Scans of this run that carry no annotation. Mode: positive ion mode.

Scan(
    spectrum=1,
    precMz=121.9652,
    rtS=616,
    peaks=[
    (121.9403, 2.6),
    (121.9657, 100.0),
    (122.0714, 9.0),
    (122.1018, 3.9)
]
)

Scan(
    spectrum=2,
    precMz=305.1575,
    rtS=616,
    peaks=[
    (80.9491, 8.5),
    (87.9760, 7.2),
    (91.0520, 7.5),
    (92.0562, 10.3),
    (121.9621, 5.3),
    (147.0168, 7.5),
    (161.1060, 6.6),
    (168.0346, 31.7),
    (170.0302, 9.1),
    (190.0231, 31.0),
    (212.2474, 13.2),
    (244.1009, 10.7),
    (302.8702, 6.6),
    (303.0068, 6.9),
    (303.1361, 7.8),
    (305.1540, 100.0)
]
)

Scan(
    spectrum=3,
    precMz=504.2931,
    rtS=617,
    peaks=[
    (132.9668, 40.3),
    (162.9929, 51.6),
    (230.9908, 82.3),
    (251.0332, 38.7),
    (252.8734, 30.6),
    (253.8739, 32.3),
    (268.9917, 37.1),
    (281.1472, 37.1),
    (299.0459, 29.0),
    (334.9986, 59.7),
    (336.9347, 43.5),
    (368.9604, 41.9),
    (380.9931, 35.5),
    (421.2214, 25.8),
    (436.9751, 58.1),
    (437.1965, 69.4),
    (439.1935, 33.9),
    (457.2713, 95.2),
    (458.2274, 32.3),
    (458.2866, 32.3),
    (471.2500, 40.3),
    (501.1895, 41.9),
    (501.3532, 66.1),
    (501.3887, 100.0),
    (502.3380, 27.4)
]
)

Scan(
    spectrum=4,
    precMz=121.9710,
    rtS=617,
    peaks=[
    (82.0632, 43.6),
    (99.0016, 100.0),
    (103.9541, 41.0)
]
)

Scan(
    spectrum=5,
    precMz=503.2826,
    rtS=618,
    peaks=[
    (147.0145, 4.7),
    (152.0060, 5.2),
    (162.0508, 5.9),
    (167.0482, 5.4),
    (190.0185, 7.0),
    (222.9756, 5.2),
    (226.9487, 8.0),
    (231.0929, 5.4),
    (232.0557, 6.1),
    (268.0538, 5.2),
    (277.9656, 5.4),
    (300.2992, 6.3),
    (362.3692, 7.5),
    (370.0179, 4.9),
    (383.2585, 7.7),
    (392.0225, 4.9),
    (434.9121, 4.7),
    (457.2663, 5.9),
    (463.0040, 4.9),
    (500.9868, 4.9),
    (501.1991, 4.4),
    (501.3027, 11.7),
    (501.3749, 18.7),
    (501.5281, 4.4),
    (503.2850, 100.0)
]
)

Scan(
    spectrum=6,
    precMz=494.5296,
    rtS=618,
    peaks=[
    (87.0498, 43.7),
    (90.9647, 60.0),
    (158.9615, 100.0),
    (175.1478, 45.5),
    (187.0359, 54.5),
    (222.9796, 43.7),
    (231.0703, 56.4),
    (234.9751, 40.0),
    (270.2775, 30.9),
    (270.3192, 61.9),
    (307.0232, 32.7),
    (307.1266, 49.1),
    (315.2635, 45.5),
    (325.0901, 45.5),
    (336.7993, 50.9),
    (357.0294, 40.0),
    (358.2319, 61.9),
    (371.2163, 38.2),
    (412.0929, 45.5),
    (423.8642, 34.6),
    (426.9695, 38.2),
    (431.0864, 49.1),
    (438.1925, 34.6),
    (447.2137, 52.8),
    (470.9783, 40.0),
    (492.4244, 52.8),
    (492.5013, 60.0),
    (492.5467, 69.1)
]
)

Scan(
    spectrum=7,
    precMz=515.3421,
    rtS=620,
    peaks=[
    (80.9515, 41.5),
    (99.1166, 73.2),
    (162.9982, 65.9),
    (184.8871, 43.9),
    (218.9182, 46.3),
    (243.1237, 51.2),
    (289.1399, 46.3),
    (312.0345, 51.2),
    (334.9308, 39.0),
    (366.9512, 48.8),
    (367.2430, 68.3),
    (444.9784, 65.9),
    (489.7885, 75.6),
    (513.3322, 100.0),
    (513.3792, 63.4),
    (513.8016, 41.5)
]
)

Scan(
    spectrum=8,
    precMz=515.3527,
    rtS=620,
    peaks=[
    (90.9762, 6.0),
    (167.0260, 6.3),
    (176.0684, 8.0),
    (212.0391, 7.7),
    (249.1322, 6.0),
    (257.0860, 6.0),
    (311.1511, 9.7),
    (368.9083, 5.4),
    (428.2699, 5.7),
    (449.1868, 6.0),
    (469.3195, 8.8),
    (495.8310, 6.0),
    (500.7483, 9.4),
    (512.4958, 12.2),
    (512.5229, 9.7),
    (513.1978, 5.7),
    (513.4085, 7.4),
    (515.3568, 100.0)
]
)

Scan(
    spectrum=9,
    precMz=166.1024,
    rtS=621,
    peaks=[
    (83.0621, 10.9),
    (84.0435, 3.8),
    (108.0564, 5.5),
    (123.0990, 4.8),
    (124.0874, 100.0)
]
)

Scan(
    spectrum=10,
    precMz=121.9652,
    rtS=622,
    peaks=[
    (121.0723, 2.0),
    (121.9654, 100.0),
    (122.0722, 3.9),
    (122.0940, 3.9)
]
)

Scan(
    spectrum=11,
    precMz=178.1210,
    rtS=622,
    peaks=[
    (119.0431, 11.7),
    (122.0567, 6.7),
    (122.1007, 6.5),
    (133.0645, 5.2),
    (136.0916, 6.7),
    (149.0785, 6.2),
    (161.1078, 6.7),
    (178.1236, 100.0)
]
)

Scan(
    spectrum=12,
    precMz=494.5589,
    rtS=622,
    peaks=[
    (98.9828, 1.5),
    (145.0896, 1.7),
    (147.0837, 1.8),
    (158.9643, 2.9),
    (176.1470, 1.4),
    (196.9538, 2.3),
    (198.0202, 1.3),
    (264.9911, 1.2),
    (270.3087, 1.4),
    (272.2798, 1.7),
    (308.8094, 1.7),
    (311.1723, 2.3),
    (318.9924, 1.5),
    (326.8807, 1.3),
    (358.2183, 2.1),
    (424.9688, 1.2),
    (426.9485, 2.2),
    (439.2787, 1.4),
    (441.3912, 2.3),
    (444.8125, 1.2),
    (450.9841, 1.4),
    (453.3304, 1.8),
    (472.9872, 1.3),
    (474.3981, 1.6),
    (491.3239, 2.5),
    (492.2988, 2.4),
    (492.5495, 3.0),
    (494.5654, 100.0)
]
)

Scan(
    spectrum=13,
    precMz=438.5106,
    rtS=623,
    peaks=[
    (107.9684, 60.5),
    (119.0871, 78.9),
    (135.0053, 86.8),
    (145.0874, 57.9),
    (147.0162, 78.9),
    (173.0264, 47.3),
    (177.1721, 94.7),
    (190.0141, 50.0),
    (207.0144, 71.0),
    (227.1992, 100.0),
    (258.0000, 44.7),
    (267.1757, 44.7),
    (330.0828, 52.6),
    (355.1745, 44.7),
    (377.2391, 78.9),
    (379.2027, 50.0),
    (393.3324, 57.9),
    (425.8461, 47.3),
    (433.7974, 44.7),
    (436.1927, 86.8),
    (436.2355, 63.1)
]
)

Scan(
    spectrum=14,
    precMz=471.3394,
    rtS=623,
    peaks=[
    (81.0655, 52.2),
    (136.9996, 43.3),
    (158.9590, 37.3),
    (177.1153, 38.8),
    (234.0239, 37.3),
    (258.0109, 23.9),
    (302.9814, 32.8),
    (336.0114, 26.9),
    (337.0895, 26.9),
    (338.1083, 31.3),
    (356.9695, 35.8),
    (386.9539, 32.8),
    (401.1415, 38.8),
    (408.2005, 34.3),
    (423.9801, 29.9),
    (425.0993, 40.3),
    (426.4274, 32.8),
    (427.0580, 37.3),
    (429.9985, 23.9),
    (450.9399, 29.9),
    (468.4127, 100.0),
    (468.5533, 97.1),
    (469.0589, 44.8),
    (469.3017, 25.4),
    (469.3503, 41.8),
    (469.3983, 77.6),
    (469.5349, 34.3)
]
)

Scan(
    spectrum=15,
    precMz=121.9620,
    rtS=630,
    peaks=[
    (82.0660, 2.1),
    (95.0591, 3.3),
    (98.9478, 3.0),
    (103.9537, 2.4),
    (121.9647, 100.0)
]
)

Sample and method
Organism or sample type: Homo sapiens
Instrument: maXis impact HD
Study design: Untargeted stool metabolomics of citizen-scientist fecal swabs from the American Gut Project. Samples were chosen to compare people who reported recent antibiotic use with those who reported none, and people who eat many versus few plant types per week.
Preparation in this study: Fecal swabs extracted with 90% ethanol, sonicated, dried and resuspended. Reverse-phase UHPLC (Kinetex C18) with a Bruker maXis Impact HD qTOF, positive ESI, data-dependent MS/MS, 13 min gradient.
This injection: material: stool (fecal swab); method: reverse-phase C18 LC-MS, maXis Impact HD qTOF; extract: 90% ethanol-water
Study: American Gut Phase 1 - Metabolomics
